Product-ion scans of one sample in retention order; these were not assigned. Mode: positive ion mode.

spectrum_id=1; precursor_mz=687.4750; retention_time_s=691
peak_mz   Int.
117.0912  72
186.1257  51
313.2014  41
351.2249  56
380.2484  75
389.2523  86
409.2677  113
409.7667  62
438.2891  138
438.7921  54
447.2935  135
467.3101  124
496.3315  100
496.8379  54
505.3385  102
525.3542  76
554.3718  45
563.3796  103
621.4224  102
679.4624  120
680.4655  45
687.4752  1000
$$$$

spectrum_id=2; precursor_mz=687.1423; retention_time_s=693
peak_mz   Int.
117.0917  50
175.1319  42
186.1236  28
313.2002  34
331.2124  28
351.2271  35
380.2463  50
389.2511  64
409.2683  61
438.2892  64
438.7954  30
447.2939  85
467.3108  74
467.8111  36
496.3332  43
496.8324  32
505.3363  65
525.3538  39
563.3781  62
621.4226  72
679.4626  75
687.1411  1000
$$$$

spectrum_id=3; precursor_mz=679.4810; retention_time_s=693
peak_mz   Int.
108.0869  134
115.0755  147
117.0918  434
157.1203  166
175.1330  315
313.2022  123
337.1051  452
365.1369  1000
366.1385  202
380.2479  207
389.2513  303
409.2670  323
409.7736  190
429.2824  137
438.2881  213
447.2937  364
467.3152  307
496.3355  145
505.3351  260
525.3520  151
563.3823  205
621.4234  199
$$$$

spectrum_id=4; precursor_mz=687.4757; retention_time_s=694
peak_mz   Int.
117.0917  71
175.1333  47
351.2252  45
380.2472  87
389.2512  123
409.2700  110
409.7713  51
438.2906  107
438.7891  61
447.2944  129
448.2990  47
467.3096  112
467.8143  46
496.3303  105
505.3367  100
525.3535  65
563.3771  107
621.4217  120
622.4255  44
679.4625  128
680.4659  45
687.4747  1000
$$$$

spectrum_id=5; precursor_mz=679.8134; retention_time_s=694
peak_mz   Int.
117.0918  366
157.1031  181
157.1212  171
175.1325  253
186.1232  178
233.1743  187
313.1990  166
337.1034  597
365.1356  1000
366.1397  200
380.2475  286
389.2501  365
409.2709  262
438.2877  317
438.7878  161
447.2945  433
467.3121  330
496.3315  258
505.3371  446
525.3513  200
563.3781  313
621.4201  223
$$$$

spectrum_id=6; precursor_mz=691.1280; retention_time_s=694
peak_mz   Int.
155.0771  38
174.0722  70
203.0930  54
204.0909  41
232.1145  61
249.0598  45
261.1359  53
307.1035  60
365.1452  39
423.1910  47
447.2894  39
481.2322  39
505.3369  51
563.3823  60
621.4248  43
622.4213  40
679.4603  70
687.1419  161
687.4749  1000
687.8096  813
688.1433  416
688.4741  102
$$$$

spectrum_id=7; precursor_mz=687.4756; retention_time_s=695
peak_mz   Int.
117.0918  89
186.1240  50
313.1989  51
351.2276  57
380.2465  77
389.2511  103
409.2672  89
409.7693  54
438.2888  134
447.2931  132
467.3107  123
467.8143  64
496.3311  89
496.8325  51
505.3355  121
525.3515  75
554.3739  63
563.3801  92
621.4207  129
679.4645  124
680.4664  66
687.4762  1000
$$$$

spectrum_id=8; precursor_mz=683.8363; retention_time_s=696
peak_mz   Int.
99.0813   354
117.0914  773
175.1336  687
186.1240  429
313.2015  427
380.2463  534
389.2512  859
409.2674  638
409.7693  378
438.2892  688
438.7915  539
447.2935  1000
467.3097  816
467.8123  459
496.3326  776
496.8341  357
505.3379  806
525.3513  423
563.3782  636
621.4198  781
679.4630  825
680.4640  358
$$$$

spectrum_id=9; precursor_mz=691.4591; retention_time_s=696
peak_mz   Int.
174.0734  131
175.0711  99
203.0929  184
209.0316  112
232.1124  158
247.0467  138
249.0614  154
251.0574  106
261.1345  221
305.0875  94
307.0991  97
365.1483  214
423.1902  103
505.3368  181
563.3757  139
621.4232  215
679.4643  189
687.1368  116
687.4720  246
687.8103  1000
688.1440  914
688.4811  435
$$$$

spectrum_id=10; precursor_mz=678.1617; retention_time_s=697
peak_mz   Int.
117.0906  212
157.1037  139
175.1333  259
233.1751  132
337.1053  507
351.2261  152
365.1364  1000
366.1402  235
371.2425  157
380.2435  199
389.2532  253
409.2645  202
409.7690  171
438.2913  290
438.7902  174
447.2917  378
467.3096  393
496.3315  262
505.3368  239
525.3514  182
563.3796  199
621.4250  145
$$$$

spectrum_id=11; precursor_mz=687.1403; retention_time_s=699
peak_mz   Int.
117.0912  57
175.1326  37
186.1237  33
351.2251  28
380.2479  37
389.2517  67
409.2705  59
409.7669  32
438.2896  65
438.7913  32
447.2926  75
467.3116  70
496.3317  48
496.8319  28
505.3368  70
525.3536  48
554.3719  36
563.3776  55
621.4211  69
679.4617  70
680.4645  28
687.1405  1000
$$$$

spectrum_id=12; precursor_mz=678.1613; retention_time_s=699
peak_mz   Int.
117.0916  254
175.1327  190
233.1733  175
337.1037  498
351.2266  143
365.1368  1000
366.1421  228
380.2486  224
389.2506  282
409.2709  182
409.7699  125
438.2911  294
438.7872  156
447.2960  303
467.3094  168
496.3315  195
496.8342  152
505.3346  200
525.3531  156
554.3707  151
563.3788  150
621.4215  121
$$$$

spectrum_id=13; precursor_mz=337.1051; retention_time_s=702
peak_mz   Int.
121.1040  50
335.1808  130
337.1044  1000
$$$$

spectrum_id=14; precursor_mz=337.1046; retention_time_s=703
peak_mz   Int.
335.1826  183
337.1063  1000
$$$$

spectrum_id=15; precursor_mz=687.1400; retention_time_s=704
peak_mz   Int.
117.0904  56
157.1046  28
175.1319  28
186.1226  30
313.1983  28
380.2476  46
380.7463  35
389.2509  62
409.2689  58
438.2931  66
438.7924  39
447.2935  82
467.3100  60
467.8103  33
496.3356  40
496.8314  34
505.3313  48
525.3505  50
563.3774  47
621.4173  57
679.4579  84
687.1406  1000
$$$$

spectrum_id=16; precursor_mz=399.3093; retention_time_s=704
peak_mz   Int.
115.9651  58
116.9702  31
117.9596  35
119.0869  27
133.9731  64
135.1170  32
147.1189  105
149.1339  30
161.1339  46
175.1482  44
397.3794  33
399.3082  1000
$$$$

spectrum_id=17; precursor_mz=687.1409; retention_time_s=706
peak_mz   Int.
117.0909  70
157.1041  47
175.1345  51
186.1237  47
351.7312  28
380.2441  43
389.2501  89
409.2662  48
438.2869  77
438.7841  37
447.2944  101
467.3152  90
496.3324  50
496.8312  48
505.3367  59
506.3396  29
525.3498  70
563.3768  35
621.4202  87
679.4603  70
680.4660  41
687.1389  1000
$$$$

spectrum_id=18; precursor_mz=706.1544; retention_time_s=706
peak_mz   Int.
117.0915  68
175.1342  52
233.1746  42
313.1948  42
365.1355  326
366.1409  71
380.2454  76
389.2483  106
409.2691  81
438.2917  81
447.2951  97
467.3121  71
467.8096  43
496.3361  76
505.3405  72
525.3516  56
525.8528  50
554.3747  45
563.3792  78
621.4182  65
679.4609  82
706.1530  1000
$$$$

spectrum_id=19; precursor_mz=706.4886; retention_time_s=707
peak_mz   Int.
117.0918  61
175.1331  43
186.1235  47
313.1972  35
365.1356  321
366.1418  59
371.2426  30
380.2467  56
389.2504  71
409.2671  51
409.7707  34
438.2872  64
447.2932  89
467.3099  70
496.3284  60
505.3367  73
525.3550  46
554.3764  33
563.3810  68
621.4174  72
679.4635  93
706.4874  1000
$$$$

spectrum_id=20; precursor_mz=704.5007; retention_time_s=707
peak_mz   Int.
117.0917  233
157.1224  154
175.1349  169
186.1243  184
365.1370  1000
380.2471  256
389.2538  322
409.2709  282
409.7711  152
438.2906  277
438.7931  207
447.2929  286
467.3105  309
467.8103  170
496.3321  371
505.3329  223
525.3533  235
563.3783  274
583.3909  159
621.4234  360
679.4599  322
680.4694  198
$$$$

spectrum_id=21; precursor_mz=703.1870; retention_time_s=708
peak_mz   Int.
117.0920  622
175.1336  504
233.1765  359
331.2073  290
351.2281  292
365.1369  1000
380.2474  566
389.2510  635
409.2677  605
438.2884  431
438.7905  438
447.2935  847
467.3098  655
467.8125  412
496.3344  523
505.3378  711
525.3544  435
554.3746  280
563.3773  683
621.4211  690
679.4609  718
680.4584  358
$$$$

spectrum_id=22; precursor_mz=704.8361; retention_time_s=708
peak_mz   Int.
117.0919  408
157.1039  206
175.1338  308
186.1251  359
215.1429  174
233.1743  227
351.2252  220
365.1363  1000
380.2474  377
389.2503  345
409.2669  584
438.2880  436
438.7908  215
447.2944  558
467.3111  349
467.8120  271
496.3321  378
505.3367  461
525.8553  185
563.3779  306
621.4174  350
679.4624  459
$$$$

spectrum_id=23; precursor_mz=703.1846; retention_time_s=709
peak_mz   Int.
117.0914  820
157.1058  450
157.1217  395
175.1323  549
186.1244  646
313.1970  392
365.1362  960
380.2477  466
389.2502  625
409.2696  630
409.7695  322
438.2911  771
438.7914  579
447.2934  752
467.3113  1000
467.8142  361
496.3326  520
505.3381  854
525.3538  521
563.3770  822
621.4193  633
679.4588  654
$$$$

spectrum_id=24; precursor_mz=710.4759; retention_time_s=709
peak_mz   Int.
174.0735  31
203.0941  27
209.0316  20
232.1135  50
247.0431  23
307.1046  35
365.1365  402
366.1404  86
367.1467  33
505.3347  27
539.2744  22
563.3828  29
621.4194  26
679.4620  34
686.7922  21
706.1399  21
706.4900  162
706.8227  1000
707.1585  589
707.4912  330
707.8262  116
$$$$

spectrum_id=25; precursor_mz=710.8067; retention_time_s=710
peak_mz   Int.
174.0691  68
175.0684  41
203.0948  52
249.0623  42
307.1038  68
365.1361  575
366.1400  271
367.1398  72
447.2914  45
481.2226  41
505.3385  59
539.2776  42
621.4182  66
679.4647  43
680.4696  47
706.4935  58
706.8178  177
707.1560  1000
707.4920  544
707.8199  241
708.1543  62
710.8084  56
$$$$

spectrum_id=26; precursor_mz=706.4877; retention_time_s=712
peak_mz   Int.
117.0914  46
175.1343  28
186.1241  28
365.1360  109
380.2468  38
389.2528  57
409.2675  56
409.7665  28
438.2885  71
438.7936  30
447.2940  80
467.3095  57
467.8111  37
496.3305  67
496.8342  31
505.3341  62
525.3520  53
554.3698  29
563.3788  51
621.4191  58
679.4634  59
706.4873  1000
$$$$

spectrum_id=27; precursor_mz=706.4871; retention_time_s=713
peak_mz   Int.
117.0912  39
175.1321  33
351.2260  30
365.1364  93
380.2460  48
389.2511  60
409.2662  57
409.7698  28
438.2873  68
438.7914  31
447.2951  82
467.3087  65
467.8098  34
496.3316  61
505.3361  49
525.3516  39
525.8571  29
554.3768  32
563.3763  50
621.4199  55
679.4630  58
706.4869  1000
$$$$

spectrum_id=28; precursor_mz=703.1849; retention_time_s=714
peak_mz   Int.
117.0910  644
175.1326  357
233.1742  302
351.2265  309
365.1370  441
380.2465  652
389.2503  706
409.2649  754
409.7698  375
438.2900  1000
438.7888  358
447.2922  814
467.3093  765
467.8153  357
496.3308  518
496.8332  325
505.3344  767
525.3539  420
554.3735  317
563.3768  573
621.4243  638
679.4612  721
$$$$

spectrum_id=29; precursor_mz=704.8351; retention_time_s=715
peak_mz   Int.
117.0913  778
175.1325  523
186.1227  383
233.1747  345
365.1357  1000
380.2469  573
389.2514  812
409.2687  951
438.2892  1000
438.7884  567
447.2923  999
467.3079  854
467.8130  478
496.3313  784
496.8335  402
505.3357  934
525.3517  717
554.3735  348
563.3772  748
621.4185  724
679.4621  954
680.4655  366
$$$$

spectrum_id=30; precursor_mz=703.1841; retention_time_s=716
peak_mz   Int.
117.0906  644
157.1024  423
175.1325  507
186.1235  451
351.2246  436
365.1357  648
380.2479  600
389.2521  698
409.2690  958
438.2862  801
438.7923  492
447.2935  1000
467.3116  873
467.8126  451
496.3310  774
505.3366  868
525.3500  590
554.3733  504
563.3759  549
621.4210  751
679.4618  991
680.4633  447
$$$$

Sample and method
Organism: Homo sapiens
Mass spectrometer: maXis
Preparation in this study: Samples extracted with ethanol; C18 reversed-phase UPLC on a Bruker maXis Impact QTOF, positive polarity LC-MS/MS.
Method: C18 RP-UPLC maXis Impact positive mode
Clinical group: healthy late preterm infant
Material: oral cavity swab
Repository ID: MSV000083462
